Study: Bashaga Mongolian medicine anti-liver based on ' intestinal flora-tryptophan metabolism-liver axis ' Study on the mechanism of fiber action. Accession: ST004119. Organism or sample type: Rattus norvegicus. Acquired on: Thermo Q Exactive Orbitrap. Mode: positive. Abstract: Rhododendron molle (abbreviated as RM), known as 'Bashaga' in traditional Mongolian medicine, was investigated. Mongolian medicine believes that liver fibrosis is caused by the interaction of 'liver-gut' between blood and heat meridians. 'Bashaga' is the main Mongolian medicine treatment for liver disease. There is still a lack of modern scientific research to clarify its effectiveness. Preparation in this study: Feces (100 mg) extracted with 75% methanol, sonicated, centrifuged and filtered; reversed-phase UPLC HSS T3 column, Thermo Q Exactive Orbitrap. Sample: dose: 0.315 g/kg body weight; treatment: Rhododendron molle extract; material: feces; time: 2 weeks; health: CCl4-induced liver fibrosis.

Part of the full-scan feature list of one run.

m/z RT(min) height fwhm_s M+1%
273.2209 9.77 8.5e5 13 -
466.3292 9.77 8.4e5 9 -
131.0856 9.77 7.3e5 9 -
217.1587 9.77 6.6e5 9 -
213.1636 9.77 5.1e5 9 -
341.2840 9.77 4.8e5 11 -
287.2368 9.77 4.3e5 11 -
470.2750 9.77 2.8e5 43 -
482.3979 9.81 2.8e6 11 30
365.3200 9.81 2.7e6 11 31
175.1481 9.81 2.7e6 11 -
149.1325 9.81 2.6e6 11 -
191.1793 9.81 2.6e6 11 -
459.3445 9.81 2.2e6 9 -
205.1586 9.81 2.1e6 9 -
497.3598 9.81 2.1e6 11 29
163.1481 9.81 2.0e6 11 -
133.1012 9.81 2.0e6 11 -
161.1324 9.81 1.9e6 11 -
187.1481 9.81 1.9e6 11 -
135.1169 9.81 1.9e6 11 -
315.2680 9.81 1.9e6 9 -
354.2999 9.81 1.6e6 9 -
119.0858 9.81 1.4e6 15 -
118.0654 9.81 1.4e6 13 -
271.2053 9.81 1.4e6 9 -
109.1016 9.81 1.4e6 11 -
257.1897 9.81 1.3e6 9 -
259.2054 9.81 1.3e6 9 -
121.1014 9.81 1.3e6 11 -
159.1168 9.81 1.3e6 11 -
205.1950 9.81 1.2e6 11 -
145.1012 9.81 1.2e6 9 -
631.4541 9.81 1.1e6 9 -
231.1743 9.81 1.0e6 9 -
173.1325 9.81 1.0e6 13 -
393.3510 9.81 1.0e6 11 -
340.2845 9.81 9.9e5 11 -
234.1982 9.81 9.7e5 9 -
243.2105 9.81 9.7e5 13 -
313.2521 9.81 9.7e5 9 -
235.2056 9.81 9.4e5 9 -
336.2740 9.81 9.3e5 11 -
105.0703 9.81 8.2e5 11 -
111.0807 9.81 7.8e5 9 -
231.2107 9.81 7.7e5 11 -
395.3674 9.81 7.1e5 13 -
107.0859 9.81 6.9e5 11 -
271.2418 9.81 6.6e5 13 -
737.5024 9.81 6.3e5 11 -
283.2417 9.81 6.3e5 9 -
299.2368 9.81 5.9e5 9 -
318.6946 9.81 5.9e5 11 -
179.1795 9.81 5.6e5 11 -
255.2105 9.81 5.5e5 9 -
269.2263 9.81 5.4e5 13 -
602.3344 9.81 5.4e5 9 -
137.1324 9.81 5.4e5 11 -
629.4378 9.81 5.3e5 9 -
241.1949 9.81 5.3e5 11 -
661.4635 9.81 5.0e5 13 -
388.2222 9.81 4.9e5 28 -
139.1117 9.81 4.9e5 11 -
203.9711 9.81 4.5e5 52 -
352.2841 9.81 4.2e5 9 -
319.2476 9.81 4.1e5 11 -
531.3659 9.81 4.0e5 13 -
165.1638 9.81 3.3e5 17 -
209.1899 9.81 3.1e5 15 -
528.3165 9.81 3.0e5 19 -
715.5198 9.81 2.9e5 9 -
501.3556 9.85 2.0e6 11 30
373.3099 9.85 1.9e6 19 -
429.3726 9.85 9.1e5 32 -
525.3391 9.85 9.0e5 9 -
693.4754 9.85 8.9e5 6 39
542.5140 9.85 6.5e5 28 -
328.2842 9.85 6.5e5 19 -
403.3568 9.85 6.5e5 9 -
461.3623 9.85 6.1e5 9 -
368.4248 9.85 4.0e5 24 -
385.3825 9.85 3.0e5 97 -
775.4362 9.85 2.9e5 24 -
201.2348 9.85 2.8e5 136 -
367.3357 9.85 2.6e5 39 -
369.3511 9.85 2.2e5 15 -
287.2579 9.88 2.6e6 6 -
451.3179 9.88 2.6e6 6 -
504.3766 9.88 1.5e6 9 -
419.3517 9.88 1.3e6 28 22
397.3101 9.88 1.2e6 9 -
649.4486 9.88 9.5e5 9 -
381.3512 9.88 5.1e5 17 -
627.4671 9.88 3.8e5 9 -
219.2107 9.92 2.0e6 11 -
293.2472 9.92 1.2e6 19 23
130.1540 9.92 4.3e5 34 -
269.2837 9.95 2.7e6 9 20
512.5035 9.95 2.4e6 11 35
417.3360 9.95 1.1e6 11 -
307.2630 9.95 1.1e6 6 -
480.3205 9.95 1.0e6 9 -
481.3283 9.95 9.0e5 15 -
605.4221 9.95 8.2e5 9 -
423.2892 9.95 7.5e5 9 -
336.3257 9.95 5.3e5 6 -
658.4726 9.95 4.9e5 6 -
661.4057 9.95 3.6e5 15 -
433.3403 9.99 1.5e6 11 29
353.2661 9.99 1.4e6 9 -
389.3047 9.99 1.4e6 6 -
383.2790 9.99 1.2e6 9 -
369.3150 9.99 9.0e5 9 -
561.3967 9.99 8.4e5 9 -
614.4468 9.99 7.7e5 11 -
435.3457 9.99 5.6e5 9 -
543.5173 9.99 3.0e5 15 -
443.8069 9.99 2.6e5 15 -
351.3042 9.99 2.4e5 15 -
313.2732 9.99 2.2e5 26 -
441.2974 10.02 1.6e6 9 39
517.3705 10.02 5.5e5 24 -
228.2323 10.02 3.2e5 15 -
550.3873 10.02 2.1e5 9 -
303.2315 10.06 2.0e6 11 -
407.3313 10.06 1.4e6 15 -
401.3413 10.06 1.2e6 11 29
473.3448 10.06 1.1e6 9 -
495.3078 10.06 9.8e5 11 -
371.2944 10.06 5.0e5 13 -
482.3320 10.06 3.3e5 17 -
429.3184 10.10 1.1e6 11 -
570.4188 10.10 9.8e5 11 -
415.3204 10.10 8.1e5 11 -
437.3029 10.10 5.5e5 15 -
322.2738 10.13 2.5e6 9 -
319.2840 10.13 1.8e6 9 -
341.2659 10.13 1.4e6 9 -
419.3248 10.13 1.3e6 9 -
379.2841 10.13 1.3e6 15 23
385.2922 10.13 1.1e6 13 -
297.2406 10.13 8.7e5 15 -
380.3368 10.13 7.0e5 9 -
836.0499 10.13 4.9e5 19 -
421.3094 10.17 2.1e6 11 -
526.3946 10.17 1.8e6 11 25
455.3138 10.17 1.0e6 15 -
376.2841 10.17 1.0e6 9 -
110.5219 10.17 6.9e5 11 -
857.5614 10.17 6.1e5 19 76
130.1538 10.17 5.8e5 24 -
838.5267 10.17 4.0e5 15 -
814.5426 10.17 4.0e5 19 -
589.4822 10.17 2.6e5 28 -
446.3260 10.21 2.7e6 13 28
335.1511 10.21 1.7e6 6 -
459.3449 10.21 1.6e6 9 -
487.3243 10.21 8.6e5 13 -
358.2818 10.21 4.5e5 22 -
199.1805 10.21 3.2e5 157 -
860.0391 10.21 3.0e5 17 -
177.1637 10.24 2.7e6 9 -
149.1325 10.24 2.6e6 9 -
482.3685 10.24 2.6e6 13 -
485.3234 10.24 2.5e6 9 -
215.1793 10.24 2.5e6 9 -
205.1586 10.24 2.5e6 9 -
231.1742 10.24 2.4e6 9 -
175.1481 10.24 2.3e6 9 -
259.2055 10.24 2.3e6 9 -
233.1898 10.24 2.2e6 9 -
133.1012 10.24 1.9e6 13 -
187.1481 10.24 1.8e6 9 -
217.1951 10.24 1.8e6 9 -
631.4535 10.24 1.7e6 11 39
193.1587 10.24 1.5e6 9 -
147.1168 10.24 1.5e6 9 -
173.1325 10.24 1.5e6 9 -
161.1324 10.24 1.4e6 9 -
227.1793 10.24 1.4e6 9 -
271.2054 10.24 1.4e6 9 -
159.1168 10.24 1.3e6 9 -
119.0858 10.24 1.2e6 9 -
135.1169 10.24 1.2e6 9 -
283.2053 10.24 1.1e6 9 -
145.1012 10.24 1.1e6 13 -
109.1015 10.24 1.1e6 9 -
121.1014 10.24 1.0e6 9 -
255.2103 10.24 9.6e5 6 -
457.3291 10.24 9.5e5 11 -
163.1480 10.24 9.0e5 11 -
352.3207 10.24 8.8e5 13 -
663.4796 10.24 8.8e5 13 50
471.3452 10.24 8.7e5 11 -
112.5192 10.24 8.1e5 37 -
165.1638 10.24 7.7e5 13 -
791.5208 10.24 7.4e5 17 101
123.1170 10.24 6.8e5 13 -
131.0856 10.24 6.7e5 9 -
287.2369 10.24 6.7e5 11 -
